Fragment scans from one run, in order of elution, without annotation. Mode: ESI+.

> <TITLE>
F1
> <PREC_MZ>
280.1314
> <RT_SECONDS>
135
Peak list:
119.063 = 199
127.039 = 73
137.071 = 84
149.023 = 109
149.066 = 73
152.071 = 140
158.895 = 73
165.067 = 126
190.109 = 84
221.081 = 84
236.142 = 104
272.134 = 90
278.215 = 93
280.130 = 999

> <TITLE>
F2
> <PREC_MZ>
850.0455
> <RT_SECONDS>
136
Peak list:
227.928 = 77
245.936 = 81
451.956 = 50
563.976 = 60
675.977 = 54
693.986 = 47
808.001 = 999
809.005 = 183
850.046 = 101

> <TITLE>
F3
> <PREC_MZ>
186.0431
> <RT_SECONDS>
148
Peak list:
91.057 = 685
93.070 = 999
95.048 = 799
103.078 = 799
107.059 = 771
121.071 = 657
149.061 = 942
150.942 = 342
186.040 = 514

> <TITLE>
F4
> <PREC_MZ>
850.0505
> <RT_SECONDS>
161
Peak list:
175.996 = 102
245.932 = 152
246.922 = 161
319.948 = 107
339.940 = 95
523.961 = 88
675.976 = 204
693.658 = 88
808.003 = 999
809.009 = 114
810.005 = 90
815.924 = 126
828.489 = 83
850.046 = 90

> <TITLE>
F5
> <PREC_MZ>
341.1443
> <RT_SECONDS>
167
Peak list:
137.062 = 723
159.083 = 571
161.060 = 590
181.064 = 676
191.111 = 628
197.050 = 495
211.072 = 657
228.075 = 999
237.108 = 419
241.084 = 466
271.093 = 561
272.105 = 409
295.081 = 438
341.147 = 733

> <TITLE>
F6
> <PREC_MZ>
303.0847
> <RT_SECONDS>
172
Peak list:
78.046 = 121
105.068 = 129
165.073 = 99
177.091 = 88
180.095 = 125
195.111 = 114
219.124 = 88
229.028 = 84
241.068 = 88
257.194 = 103
257.225 = 81
274.140 = 110
295.137 = 121
303.085 = 999

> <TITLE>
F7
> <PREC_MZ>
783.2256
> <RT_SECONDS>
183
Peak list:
395.110 = 999
396.115 = 213
397.117 = 70
411.105 = 581
412.107 = 136

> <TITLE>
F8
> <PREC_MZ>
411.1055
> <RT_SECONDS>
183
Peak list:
119.079 = 28
128.980 = 34
151.042 = 31
157.097 = 34
162.023 = 39
206.181 = 27
229.063 = 39
255.175 = 34
265.075 = 46
305.080 = 32
308.075 = 31
339.118 = 32
396.223 = 32
411.106 = 999

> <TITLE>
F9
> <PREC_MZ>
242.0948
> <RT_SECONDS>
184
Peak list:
98.020 = 161
131.974 = 353
143.029 = 202
145.050 = 146
151.075 = 343
158.015 = 252
188.076 = 161
203.101 = 146
210.072 = 999
214.964 = 141
218.988 = 141
219.077 = 298
221.809 = 161
224.236 = 146

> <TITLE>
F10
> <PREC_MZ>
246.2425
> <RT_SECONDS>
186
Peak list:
88.071 = 110
179.066 = 48
186.049 = 48
198.082 = 92
205.079 = 65
227.177 = 92
246.244 = 999

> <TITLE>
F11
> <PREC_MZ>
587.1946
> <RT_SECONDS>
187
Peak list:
137.058 = 150
151.040 = 512
283.095 = 197
311.092 = 140
339.093 = 183
340.088 = 158
407.138 = 195
417.133 = 210
463.136 = 999
464.141 = 158
464.222 = 278
466.237 = 148
541.178 = 148
587.192 = 966

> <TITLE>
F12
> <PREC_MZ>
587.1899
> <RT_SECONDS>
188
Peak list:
137.062 = 236
151.037 = 999
175.039 = 148
177.112 = 105
189.057 = 139
233.082 = 126
283.096 = 182
385.112 = 118
389.137 = 114
417.122 = 107
463.141 = 371
465.218 = 107
585.220 = 118
587.187 = 739

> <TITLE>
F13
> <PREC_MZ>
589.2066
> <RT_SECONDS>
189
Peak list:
137.060 = 294
151.039 = 999
161.068 = 121
175.042 = 98
187.073 = 98
231.064 = 213
233.078 = 127
245.081 = 89
297.106 = 89
429.126 = 244
447.146 = 143
463.140 = 103
553.191 = 294
571.197 = 225

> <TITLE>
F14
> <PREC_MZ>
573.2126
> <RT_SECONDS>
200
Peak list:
137.058 = 638
151.038 = 999
152.040 = 211
163.072 = 193
187.072 = 243
201.056 = 176
259.098 = 416
279.095 = 188
337.145 = 196
365.138 = 208
375.157 = 202
421.169 = 704
431.147 = 225
449.161 = 399

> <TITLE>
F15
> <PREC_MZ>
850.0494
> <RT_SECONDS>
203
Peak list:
92.034 = 122
179.070 = 83
212.915 = 86
228.908 = 119
237.057 = 77
299.921 = 89
309.129 = 83
431.953 = 89
675.978 = 130
684.201 = 80
807.928 = 136
808.000 = 999
808.998 = 136
850.046 = 97

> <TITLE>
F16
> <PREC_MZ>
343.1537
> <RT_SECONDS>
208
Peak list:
137.062 = 186
151.038 = 999
151.071 = 109
159.081 = 307
187.074 = 106
191.105 = 275
206.090 = 94
219.101 = 635
220.108 = 145
240.229 = 475
241.232 = 126
325.138 = 281
326.154 = 100
343.157 = 555

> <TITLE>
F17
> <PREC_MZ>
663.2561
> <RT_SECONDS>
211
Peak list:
137.059 = 999
151.039 = 505
169.068 = 102
191.068 = 197
201.091 = 119
234.063 = 108
277.083 = 122
297.114 = 409
298.114 = 172
309.120 = 116
323.126 = 133
325.109 = 124
335.127 = 227
511.217 = 233

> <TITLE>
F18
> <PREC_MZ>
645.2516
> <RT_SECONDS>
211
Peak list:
137.059 = 236
175.075 = 172
187.077 = 105
205.061 = 135
239.069 = 108
297.112 = 999
298.114 = 186
303.097 = 104
321.115 = 100
333.111 = 108
335.128 = 181
349.140 = 113
521.195 = 94
645.252 = 114

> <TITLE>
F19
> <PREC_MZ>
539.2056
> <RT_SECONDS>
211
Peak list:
137.059 = 999
151.037 = 799
175.072 = 685
189.071 = 282
191.069 = 945
205.062 = 257
213.070 = 364
272.083 = 293
292.072 = 371
321.110 = 439
333.116 = 307
335.123 = 346
347.126 = 400
349.139 = 275

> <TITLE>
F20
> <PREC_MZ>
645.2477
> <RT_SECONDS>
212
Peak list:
137.058 = 318
175.075 = 163
187.077 = 243
201.092 = 295
250.063 = 120
265.085 = 198
297.115 = 999
298.111 = 122
299.118 = 134
309.114 = 136
320.107 = 128
321.116 = 190
335.125 = 171
521.197 = 218

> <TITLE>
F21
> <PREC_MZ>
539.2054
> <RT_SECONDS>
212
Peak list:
137.060 = 999
151.038 = 441
175.075 = 259
187.077 = 181
191.071 = 517
201.089 = 255
285.087 = 171
317.122 = 185
318.120 = 217
321.111 = 329
333.109 = 335
347.132 = 193
349.141 = 317
521.202 = 293

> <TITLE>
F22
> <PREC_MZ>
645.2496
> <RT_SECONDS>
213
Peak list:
137.060 = 322
175.079 = 111
187.077 = 141
201.091 = 104
222.065 = 96
277.086 = 135
282.086 = 154
297.112 = 999
298.114 = 145
303.102 = 95
321.108 = 126
333.115 = 159
335.126 = 211
521.201 = 165

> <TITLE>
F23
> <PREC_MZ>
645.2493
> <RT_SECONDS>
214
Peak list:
137.060 = 184
172.050 = 96
187.076 = 101
201.092 = 189
222.068 = 104
265.087 = 178
297.113 = 999
298.119 = 135
303.104 = 155
320.109 = 89
321.114 = 117
334.112 = 99
335.129 = 149
521.194 = 273

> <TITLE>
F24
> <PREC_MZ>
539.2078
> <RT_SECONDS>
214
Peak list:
137.058 = 999
151.041 = 669
175.074 = 273
191.072 = 280
201.088 = 191
218.072 = 174
317.112 = 172
321.110 = 283
333.115 = 158
335.128 = 184
347.131 = 193
349.144 = 238
511.215 = 217
521.190 = 200

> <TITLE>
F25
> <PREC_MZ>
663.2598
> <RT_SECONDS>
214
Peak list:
137.060 = 999
151.039 = 486
175.075 = 155
191.068 = 208
265.085 = 138
277.083 = 193
292.112 = 123
297.113 = 477
298.114 = 152
303.105 = 123
321.118 = 147
323.130 = 117
539.210 = 117
663.264 = 188

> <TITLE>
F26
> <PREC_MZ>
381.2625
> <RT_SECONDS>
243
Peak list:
137.054 = 55
171.059 = 117
183.039 = 55
213.028 = 79
214.123 = 50
215.050 = 59
255.158 = 62
312.116 = 37
316.009 = 40
330.079 = 97
335.152 = 62
339.235 = 47
360.161 = 87
381.258 = 999

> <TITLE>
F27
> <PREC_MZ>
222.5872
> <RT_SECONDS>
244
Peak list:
79.053 = 45
117.077 = 57
129.838 = 53
131.086 = 189
142.081 = 45
159.077 = 76
178.051 = 60
192.050 = 100
193.069 = 52
197.975 = 49
202.076 = 253
211.079 = 999
216.029 = 65
221.079 = 70

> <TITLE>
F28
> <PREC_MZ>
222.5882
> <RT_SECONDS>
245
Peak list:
121.067 = 68
131.085 = 109
159.081 = 145
168.027 = 95
177.093 = 77
178.046 = 97
184.066 = 91
190.098 = 75
193.055 = 136
197.014 = 72
198.022 = 77
202.076 = 249
211.083 = 999
211.116 = 75

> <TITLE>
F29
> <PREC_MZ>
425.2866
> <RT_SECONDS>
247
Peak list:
98.979 = 128
145.049 = 82
210.060 = 54
215.090 = 454
217.100 = 51
226.257 = 85
232.957 = 71
273.988 = 65
302.231 = 54
323.187 = 60
337.025 = 57
341.141 = 114
342.042 = 57
425.292 = 999

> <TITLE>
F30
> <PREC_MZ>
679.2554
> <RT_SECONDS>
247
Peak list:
115.054 = 250
131.050 = 315
137.061 = 410
151.040 = 964
191.071 = 225
203.084 = 215
293.075 = 410
307.102 = 210
364.134 = 999
365.136 = 305
493.138 = 240
527.207 = 599
537.190 = 240
679.254 = 245

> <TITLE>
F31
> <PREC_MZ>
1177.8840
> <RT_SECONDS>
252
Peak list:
339.269 = 73
357.279 = 999
358.282 = 243
375.290 = 74
785.593 = 295
786.597 = 128

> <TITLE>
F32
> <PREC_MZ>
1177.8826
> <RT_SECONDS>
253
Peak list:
195.138 = 43
247.170 = 56
339.271 = 63
355.267 = 97
357.279 = 999
358.282 = 287
359.282 = 41
373.275 = 62
375.291 = 94
783.574 = 121
784.583 = 74
785.593 = 372
786.601 = 193

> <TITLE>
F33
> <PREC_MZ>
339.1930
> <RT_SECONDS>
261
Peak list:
86.099 = 89
176.966 = 82
235.068 = 82
237.112 = 86
239.123 = 86
240.922 = 89
299.157 = 118
301.151 = 143
319.094 = 100
321.185 = 999
322.178 = 228
337.106 = 521
337.247 = 96
339.195 = 621

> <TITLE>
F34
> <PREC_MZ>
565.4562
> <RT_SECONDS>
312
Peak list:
107.088 = 126
109.099 = 130
135.114 = 120
136.121 = 101
163.146 = 146
187.157 = 97
195.138 = 165
249.182 = 114
259.211 = 120
323.267 = 110
341.283 = 117
341.314 = 94
359.297 = 999
360.296 = 178

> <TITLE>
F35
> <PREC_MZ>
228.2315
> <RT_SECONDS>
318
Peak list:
85.093 = 97
86.057 = 87
88.074 = 189
100.081 = 102
117.992 = 39
128.116 = 50
140.000 = 45
205.986 = 68
222.145 = 66
228.233 = 999

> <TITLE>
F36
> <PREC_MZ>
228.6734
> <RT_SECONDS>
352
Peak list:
133.970 = 121
142.067 = 121
152.058 = 98
154.109 = 162
158.010 = 121
162.980 = 121
191.150 = 162
193.125 = 999
194.965 = 69
207.144 = 647
208.236 = 248
213.970 = 121
214.154 = 121
224.926 = 162

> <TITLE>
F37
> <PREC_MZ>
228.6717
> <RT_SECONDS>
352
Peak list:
115.047 = 100
134.096 = 96
139.035 = 80
142.055 = 143
149.073 = 96
154.114 = 521
166.073 = 92
193.127 = 422
198.767 = 127
207.145 = 999
208.105 = 92
214.154 = 239
216.109 = 119
227.132 = 131

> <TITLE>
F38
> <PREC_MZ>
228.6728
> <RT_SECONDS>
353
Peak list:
101.062 = 195
134.097 = 190
134.996 = 178
139.070 = 138
153.083 = 132
153.821 = 161
154.113 = 833
171.093 = 212
179.113 = 184
193.128 = 408
195.104 = 207
207.142 = 999
214.151 = 568
221.095 = 172

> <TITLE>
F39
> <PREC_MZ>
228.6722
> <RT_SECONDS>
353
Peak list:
114.958 = 81
150.079 = 93
154.111 = 199
155.118 = 140
171.096 = 302
186.107 = 100
195.136 = 84
204.013 = 84
207.088 = 93
207.142 = 999
210.138 = 100
214.152 = 532
215.154 = 100
220.100 = 87

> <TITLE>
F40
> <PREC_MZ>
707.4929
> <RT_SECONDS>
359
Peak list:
80.055 = 24
174.121 = 23
186.121 = 27
214.151 = 22
227.183 = 21
233.073 = 30
242.195 = 26
282.956 = 29
298.023 = 29
349.123 = 30
402.217 = 33
579.994 = 34
663.399 = 22
707.493 = 999

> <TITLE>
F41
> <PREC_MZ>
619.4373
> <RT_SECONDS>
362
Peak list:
83.052 = 44
125.131 = 41
221.139 = 36
245.939 = 98
247.922 = 41
287.940 = 38
316.158 = 36
345.085 = 41
353.962 = 58
368.968 = 44
378.201 = 42
413.371 = 45
475.985 = 58
619.442 = 999

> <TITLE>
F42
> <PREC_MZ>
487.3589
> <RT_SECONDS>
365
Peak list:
77.003 = 30
81.072 = 42
89.063 = 62
101.064 = 33
133.096 = 32
159.080 = 53
273.104 = 39
283.138 = 33
327.232 = 29
420.360 = 30
425.341 = 36
484.253 = 35
485.366 = 103
487.360 = 999

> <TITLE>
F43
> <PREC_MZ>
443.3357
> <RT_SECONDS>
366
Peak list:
138.134 = 66
167.059 = 66
169.994 = 66
205.010 = 73
207.099 = 73
212.880 = 70
229.894 = 89
240.182 = 85
283.255 = 66
324.914 = 60
339.044 = 73
379.770 = 60
385.255 = 101
443.337 = 999

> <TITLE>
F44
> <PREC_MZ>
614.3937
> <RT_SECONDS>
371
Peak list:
85.102 = 62
89.058 = 66
133.083 = 64
188.106 = 49
199.127 = 43
210.112 = 31
212.939 = 25
221.138 = 35
261.119 = 24
284.121 = 24
419.256 = 23
611.534 = 29
611.897 = 62
614.392 = 999

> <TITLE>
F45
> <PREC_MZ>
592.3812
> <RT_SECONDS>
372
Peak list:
85.102 = 25
89.060 = 23
124.077 = 26
133.076 = 59
179.090 = 23
210.116 = 31
221.152 = 39
287.143 = 29
308.726 = 25
430.315 = 22
585.443 = 37
589.864 = 25
590.378 = 45
592.378 = 999

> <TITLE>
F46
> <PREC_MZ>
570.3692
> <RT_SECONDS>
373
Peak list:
89.048 = 60
125.057 = 33
133.085 = 92
145.019 = 38
166.089 = 94
188.101 = 30
209.075 = 41
210.115 = 36
253.115 = 28
419.241 = 34
527.794 = 39
548.355 = 65
567.346 = 55
570.367 = 999

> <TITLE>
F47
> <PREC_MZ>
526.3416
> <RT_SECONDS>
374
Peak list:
89.060 = 74
90.063 = 14
133.084 = 59
144.077 = 18
146.093 = 15
166.048 = 14
166.087 = 38
177.114 = 47
188.103 = 33
198.230 = 17
218.098 = 14
425.421 = 15
479.238 = 23
526.341 = 999

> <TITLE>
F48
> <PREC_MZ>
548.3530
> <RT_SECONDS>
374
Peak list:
89.059 = 28
89.089 = 22
102.067 = 20
115.965 = 25
117.089 = 28
133.088 = 31
144.076 = 27
166.086 = 42
177.114 = 32
463.051 = 19
526.353 = 25
545.370 = 24
546.405 = 25
548.354 = 999

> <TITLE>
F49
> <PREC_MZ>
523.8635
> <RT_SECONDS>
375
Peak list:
80.054 = 206
89.059 = 999
128.155 = 163
133.085 = 418
144.078 = 375
149.069 = 163
166.086 = 185
175.105 = 195
199.121 = 168
232.111 = 168
255.150 = 233
269.112 = 185
417.221 = 168
463.256 = 217

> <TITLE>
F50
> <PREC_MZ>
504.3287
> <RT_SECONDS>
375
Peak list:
80.056 = 14
85.103 = 12
89.061 = 46
102.067 = 35
133.084 = 39
144.079 = 19
166.093 = 18
166.108 = 14
188.103 = 41
402.711 = 11
501.316 = 41
501.816 = 37
502.395 = 14
504.329 = 999

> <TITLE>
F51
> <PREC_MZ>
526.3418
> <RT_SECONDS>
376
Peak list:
133.101 = 101
144.079 = 238
166.088 = 142
195.097 = 92
205.989 = 92
209.061 = 87
220.143 = 105
276.906 = 165
281.984 = 92
349.225 = 92
491.408 = 124
504.328 = 463
524.839 = 119
526.339 = 999

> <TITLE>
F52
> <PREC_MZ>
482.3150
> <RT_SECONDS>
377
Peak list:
80.054 = 8
89.060 = 26
133.085 = 15
144.076 = 12
155.100 = 8
166.089 = 12
177.108 = 14
188.103 = 11
232.130 = 9
254.143 = 7
471.326 = 12
479.311 = 16
479.804 = 6
482.314 = 999

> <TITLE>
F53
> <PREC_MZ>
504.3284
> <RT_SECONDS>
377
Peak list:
87.041 = 45
89.059 = 48
107.061 = 41
133.090 = 50
147.046 = 41
177.096 = 40
188.103 = 53
213.030 = 52
253.103 = 52
295.148 = 46
479.310 = 62
487.379 = 45
501.374 = 52
504.328 = 999

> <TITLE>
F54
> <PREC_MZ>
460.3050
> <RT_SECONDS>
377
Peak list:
80.055 = 19
85.103 = 34
89.059 = 90
124.081 = 36
126.137 = 19
133.086 = 97
138.061 = 17
142.092 = 17
156.959 = 19
166.091 = 18
177.116 = 34
451.743 = 18
457.302 = 17
460.301 = 999

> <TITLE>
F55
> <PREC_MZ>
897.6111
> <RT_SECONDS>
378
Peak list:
164.090 = 5
265.163 = 5
285.287 = 5
303.209 = 6
461.311 = 5
527.389 = 5
876.634 = 12
893.659 = 35
894.672 = 25
897.613 = 999

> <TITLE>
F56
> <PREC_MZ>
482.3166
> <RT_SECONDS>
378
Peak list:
89.060 = 33
133.088 = 54
144.077 = 69
152.993 = 30
159.002 = 33
188.099 = 38
205.015 = 26
221.123 = 28
373.214 = 28
419.247 = 28
439.020 = 30
460.306 = 33
479.813 = 29
482.311 = 999

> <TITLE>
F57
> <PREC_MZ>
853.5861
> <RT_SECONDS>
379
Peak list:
89.059 = 8
133.086 = 8
221.136 = 7
808.000 = 39
809.015 = 6
832.585 = 6
849.633 = 27
850.637 = 16
853.586 = 999

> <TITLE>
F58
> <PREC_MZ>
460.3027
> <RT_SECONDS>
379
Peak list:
99.044 = 34
131.069 = 34
133.087 = 74
143.073 = 41
144.080 = 30
161.054 = 40
166.089 = 27
174.081 = 30
189.166 = 26
201.173 = 35
413.291 = 28
457.350 = 41
458.292 = 31
460.301 = 999

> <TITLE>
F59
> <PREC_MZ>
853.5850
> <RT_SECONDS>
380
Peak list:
133.092 = 7
177.107 = 5
307.261 = 6
675.979 = 8
807.991 = 44
808.997 = 14
849.637 = 25
850.054 = 10
850.632 = 13
851.637 = 6
853.587 = 999

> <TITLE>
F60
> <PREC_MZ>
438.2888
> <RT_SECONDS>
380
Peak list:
89.060 = 57
123.089 = 75
134.082 = 40
144.068 = 42
177.105 = 43
188.105 = 39
190.962 = 47
196.956 = 39
197.083 = 37
233.061 = 40
237.971 = 39
338.972 = 44
435.772 = 67
438.292 = 999
